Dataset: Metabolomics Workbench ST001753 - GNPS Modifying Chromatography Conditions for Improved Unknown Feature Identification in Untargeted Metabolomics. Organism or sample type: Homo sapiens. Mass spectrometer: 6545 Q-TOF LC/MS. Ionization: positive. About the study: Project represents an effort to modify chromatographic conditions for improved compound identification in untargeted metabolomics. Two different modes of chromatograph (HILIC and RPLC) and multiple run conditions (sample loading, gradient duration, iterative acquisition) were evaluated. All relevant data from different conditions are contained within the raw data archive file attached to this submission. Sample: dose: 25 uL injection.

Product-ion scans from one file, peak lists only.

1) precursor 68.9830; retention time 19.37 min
strong (>30%): 40.986 41.040

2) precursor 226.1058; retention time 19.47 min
strong (>30%): 107.084 109.964 122.058 141.071 163.919 182.899 194.114 206.053 208.067 208.096
medium (5-30%): 102.096 113.018 113.858 121.952 138.986 168.860 177.913 183.856 190.134
weak (<5%): 110.021 141.107 194.173

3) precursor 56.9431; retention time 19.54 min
strong (>30%): 55.935 56.942
medium (5-30%): 56.049 56.964
weak (<5%): 57.044

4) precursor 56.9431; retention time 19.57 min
strong (>30%): 55.935 56.942
medium (5-30%): 56.049 56.965

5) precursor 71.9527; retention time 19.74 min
strong (>30%): 55.055 56.050 57.057 71.952
medium (5-30%): 53.040 55.934 55.957
weak (<5%): 40.083 40.195 42.033 42.167 43.951 44.175 54.041 70.066

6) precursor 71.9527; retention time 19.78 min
strong (>30%): 42.034 55.054 55.935 56.050 57.058 71.951
medium (5-30%): 44.013 44.050 53.039 55.956
weak (<5%): 40.107 42.060 43.017 57.205 57.866

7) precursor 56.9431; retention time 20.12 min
strong (>30%): 56.942
medium (5-30%): 42.034

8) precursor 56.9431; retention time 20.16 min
strong (>30%): 56.942
weak (<5%): 42.034

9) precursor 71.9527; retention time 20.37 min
strong (>30%): 56.050 71.952
medium (5-30%): 42.034 44.049 55.056 55.957 57.058
weak (<5%): 40.182 44.013 55.934 56.142 56.353 57.087

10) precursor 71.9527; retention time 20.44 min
strong (>30%): 57.058 71.952
medium (5-30%): 42.038 44.049 55.054 55.935 55.957 56.050
weak (<5%): 40.257 54.042 56.500 57.179

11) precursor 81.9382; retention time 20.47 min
strong (>30%): 41.039 50.015 54.041 67.951
medium (5-30%): 55.934 79.939
weak (<5%): 50.048 53.939

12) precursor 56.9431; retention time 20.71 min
strong (>30%): 56.942
medium (5-30%): 43.018

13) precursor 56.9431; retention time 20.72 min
strong (>30%): 56.941
weak (<5%): 40.018

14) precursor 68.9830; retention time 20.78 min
strong (>30%): 42.034
weak (<5%): 42.062

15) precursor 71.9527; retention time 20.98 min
strong (>30%): 42.035 55.054 57.058 71.952
medium (5-30%): 44.048 55.934 55.956 56.049
weak (<5%): 42.146 53.038 55.249 56.071 57.090

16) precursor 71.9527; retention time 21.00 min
strong (>30%): 57.058 71.952
medium (5-30%): 42.034 55.054 55.934 55.957 56.049
weak (<5%): 42.060 42.164 44.048 57.292

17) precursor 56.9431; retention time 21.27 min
strong (>30%): 55.935
medium (5-30%): 56.050 56.943 56.965
weak (<5%): 56.082

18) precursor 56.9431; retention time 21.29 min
strong (>30%): 56.942
medium (5-30%): 42.034

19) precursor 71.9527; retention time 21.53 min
strong (>30%): 71.952
medium (5-30%): 42.034 53.039 55.055 55.935 56.049 57.058
weak (<5%): 40.085 43.042 44.050 55.955

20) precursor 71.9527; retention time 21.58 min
strong (>30%): 57.058 71.952
medium (5-30%): 42.034 43.019 44.050 55.054 55.935 55.957
weak (<5%): 42.281

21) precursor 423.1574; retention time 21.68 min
strong (>30%): 423.155
medium (5-30%): 70.064 129.104 130.053 186.984 247.087 253.161 276.950 321.116 356.353 365.149 391.190 407.729
weak (<5%): 113.952 189.037 203.124 215.055 255.060 273.033 299.137 314.985 326.870

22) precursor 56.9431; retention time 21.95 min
strong (>30%): 56.942
weak (<5%): 54.937

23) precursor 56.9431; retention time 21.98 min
strong (>30%): 56.942
medium (5-30%): 41.038 42.035

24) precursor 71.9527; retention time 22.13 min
strong (>30%): 42.035 55.055 55.958 57.058 71.952
medium (5-30%): 55.934 56.051
weak (<5%): 55.084 56.179 57.079

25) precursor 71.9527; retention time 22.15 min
strong (>30%): 55.055 55.934 57.058 71.952
medium (5-30%): 42.035 43.018 44.050 53.038 55.956
weak (<5%): 40.034 40.251 57.094 66.954

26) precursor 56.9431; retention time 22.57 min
strong (>30%): 56.943
medium (5-30%): 54.938

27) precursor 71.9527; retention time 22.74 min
strong (>30%): 55.055 57.058 71.952
medium (5-30%): 42.034 43.953 44.048 55.934 56.050
weak (<5%): 40.037 40.075 53.038 55.956

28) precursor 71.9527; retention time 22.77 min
strong (>30%): 57.058 71.952
medium (5-30%): 41.039 42.035 43.952 55.934 56.049
weak (<5%): 44.050 53.939 55.053 55.332 55.957

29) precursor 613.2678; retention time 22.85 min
strong (>30%): 437.234 613.267
weak (<5%): 129.099 199.099 311.120 438.242 516.008 516.104 567.083

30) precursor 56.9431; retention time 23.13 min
strong (>30%): 56.942
medium (5-30%): 42.034

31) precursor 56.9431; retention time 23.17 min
strong (>30%): 56.943
medium (5-30%): 42.035

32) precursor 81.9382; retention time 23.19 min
strong (>30%): 42.041 66.048
weak (<5%): 42.069 66.072

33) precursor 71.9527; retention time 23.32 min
strong (>30%): 57.057 71.952
medium (5-30%): 42.034 55.056 55.935 55.956 56.050 70.067
weak (<5%): 40.018 40.129 42.059 44.050 53.038 56.074 57.086

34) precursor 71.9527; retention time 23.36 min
strong (>30%): 55.055 57.056 71.952
medium (5-30%): 42.040 53.038 55.935 55.958 56.049
weak (<5%): 40.017 42.211 42.284 42.401 56.204 56.967 57.142 57.195 70.066

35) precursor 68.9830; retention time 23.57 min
strong (>30%): 41.039 51.941 52.940 62.482 66.967
medium (5-30%): 68.979

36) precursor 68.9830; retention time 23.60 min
strong (>30%): 41.041 65.966
medium (5-30%): 56.963
weak (<5%): 41.071

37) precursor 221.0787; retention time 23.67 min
strong (>30%): 94.945 95.085 131.032 137.968 147.958 159.063 185.043
medium (5-30%): 75.934 84.959 91.052 93.067 105.051 107.046 109.066 127.097 136.966 139.940 151.988 159.100 174.972 175.902 202.909

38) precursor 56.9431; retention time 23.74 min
strong (>30%): 56.943
weak (<5%): 41.027

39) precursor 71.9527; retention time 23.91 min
strong (>30%): 57.058 71.952
medium (5-30%): 42.033 53.039 55.055 55.935 56.049
weak (<5%): 40.026 55.957

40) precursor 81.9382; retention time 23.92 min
strong (>30%): 65.038 79.053
medium (5-30%): 49.946
weak (<5%): 79.086

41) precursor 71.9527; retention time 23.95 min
strong (>30%): 55.054 57.058 71.951
medium (5-30%): 42.033 55.934 55.957 56.050
weak (<5%): 40.145 44.049

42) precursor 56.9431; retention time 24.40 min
strong (>30%): 55.935
medium (5-30%): 56.050 56.943 56.965
weak (<5%): 56.012 57.044

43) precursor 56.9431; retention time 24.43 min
strong (>30%): 56.942
weak (<5%): 41.025

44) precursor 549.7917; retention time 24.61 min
strong (>30%): 110.072 549.789
medium (5-30%): 138.066 159.092 175.119 296.151 324.146
weak (<5%): 83.061 86.097 111.074 165.077 195.088 271.176 297.153 306.121 325.148 435.177 453.188 472.746 488.318 540.783 541.284

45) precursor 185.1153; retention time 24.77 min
strong (>30%): 86.953 95.082 98.942 129.067 136.984 139.093 152.976 167.119
medium (5-30%): 53.939 56.964 72.954 84.938 99.943 104.955 109.958 111.938 152.995 156.889
weak (<5%): 84.955 106.971 137.024 166.914

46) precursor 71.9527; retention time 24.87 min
strong (>30%): 57.058 71.952
medium (5-30%): 42.034 44.050 54.982 55.054 56.049
weak (<5%): 40.085 41.039 55.175 55.236 55.957 56.098 56.129

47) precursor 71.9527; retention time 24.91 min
strong (>30%): 56.050 71.952
medium (5-30%): 42.035 44.048 55.019 55.934 55.957
weak (<5%): 40.274 55.055 57.055 57.286 57.305

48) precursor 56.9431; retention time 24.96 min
strong (>30%): 56.942
medium (5-30%): 42.034

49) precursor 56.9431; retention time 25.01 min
strong (>30%): 56.943
medium (5-30%): 54.938

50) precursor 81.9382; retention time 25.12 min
strong (>30%): 53.038 54.947 67.041
medium (5-30%): 53.054

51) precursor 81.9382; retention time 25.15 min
strong (>30%): 41.039
medium (5-30%): 79.055

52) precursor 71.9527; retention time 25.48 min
strong (>30%): 71.952
medium (5-30%): 42.033 43.953 44.050 55.055 55.957 56.050 57.058
weak (<5%): 41.039 44.075 55.934

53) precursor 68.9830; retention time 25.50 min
strong (>30%): 49.688 53.157
medium (5-30%): 42.035 52.940

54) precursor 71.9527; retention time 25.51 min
strong (>30%): 42.034 55.054 57.058 71.952
medium (5-30%): 43.952 44.050 55.934 55.957
weak (<5%): 40.624 40.893 41.191 42.060 44.070 57.273

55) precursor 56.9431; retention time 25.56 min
strong (>30%): 55.935
medium (5-30%): 56.050 56.942 56.965
weak (<5%): 56.077 57.056

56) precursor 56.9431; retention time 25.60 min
strong (>30%): 55.935
medium (5-30%): 56.050 56.942 56.965
weak (<5%): 57.053

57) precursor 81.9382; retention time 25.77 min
strong (>30%): 41.039 54.042
medium (5-30%): 54.266

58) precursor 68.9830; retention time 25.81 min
strong (>30%): 41.021 41.038 42.035 65.963
medium (5-30%): 55.934 66.245
weak (<5%): 42.059

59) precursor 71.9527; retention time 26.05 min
strong (>30%): 55.934 57.058 71.952
medium (5-30%): 42.035 43.056 44.050 45.048 52.018 55.054 55.958 56.050
weak (<5%): 40.116 40.266 53.038 57.086 69.051 70.063

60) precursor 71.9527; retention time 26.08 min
strong (>30%): 71.952
medium (5-30%): 42.034 44.049 53.038 55.055 55.957 56.049 57.058
weak (<5%): 40.008 45.052 53.070 56.079
